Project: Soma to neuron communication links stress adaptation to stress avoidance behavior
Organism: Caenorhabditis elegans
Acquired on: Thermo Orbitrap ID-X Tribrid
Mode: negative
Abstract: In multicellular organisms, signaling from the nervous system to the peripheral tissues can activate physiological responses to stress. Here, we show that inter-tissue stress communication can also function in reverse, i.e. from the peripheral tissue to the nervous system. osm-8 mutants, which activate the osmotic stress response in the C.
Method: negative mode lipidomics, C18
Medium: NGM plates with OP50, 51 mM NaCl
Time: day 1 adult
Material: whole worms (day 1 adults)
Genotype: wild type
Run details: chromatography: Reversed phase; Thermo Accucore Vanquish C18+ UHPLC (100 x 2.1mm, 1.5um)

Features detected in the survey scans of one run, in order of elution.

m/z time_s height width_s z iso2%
730.5022 601 6.4e4 6 - -
884.5613 601 6.4e4 6 - -
499.3271 601 5.0e4 67 - -
439.3787 601 4.7e4 68 - -
766.5378 603 3.7e5 18 1 -
761.5798 603 1.3e5 9 1 -
1480.0368 603 1.1e5 6 1 -
809.5152 603 8.4e4 38 - -
459.2957 603 6.7e4 236 - -
545.3325 603 5.5e4 40 - -
818.4941 604 2.1e5 9 1 -
1473.9905 604 1.3e5 6 - -
403.2695 604 7.5e4 169 - -
369.2278 604 6.3e4 443 - -
321.1916 604 5.4e4 44 - -
261.1704 604 4.7e4 40 - -
756.5172 606 2.3e5 9 1 -
733.5017 606 1.5e5 8 - -
776.5228 606 8.6e4 8 - -
383.2434 606 8.3e4 120 - -
290.1324 606 5.7e4 103 - -
353.3056 606 5.1e4 248 - -
778.5378 607 3.8e5 8 1 -
461.2387 607 2.2e5 673 - -
808.5122 607 1.6e5 38 - -
585.3594 607 1.2e5 11 - -
669.4731 607 1.0e5 9 - -
648.3238 609 2.6e5 8 1 -
759.5170 609 1.9e5 9 - -
1348.8428 609 1.1e5 6 1 -
789.6087 609 9.5e4 8 - -
731.3860 609 8.5e4 12 - -
441.2852 609 7.3e4 371 - -
667.3316 609 7.2e4 9 - -
387.2746 609 6.3e4 254 - -
699.3212 609 5.8e4 8 - -
844.5091 610 1.9e5 12 1 -
798.5282 610 1.0e5 18 - -
589.3222 610 9.5e4 18 - -
575.3433 610 7.5e4 475 - -
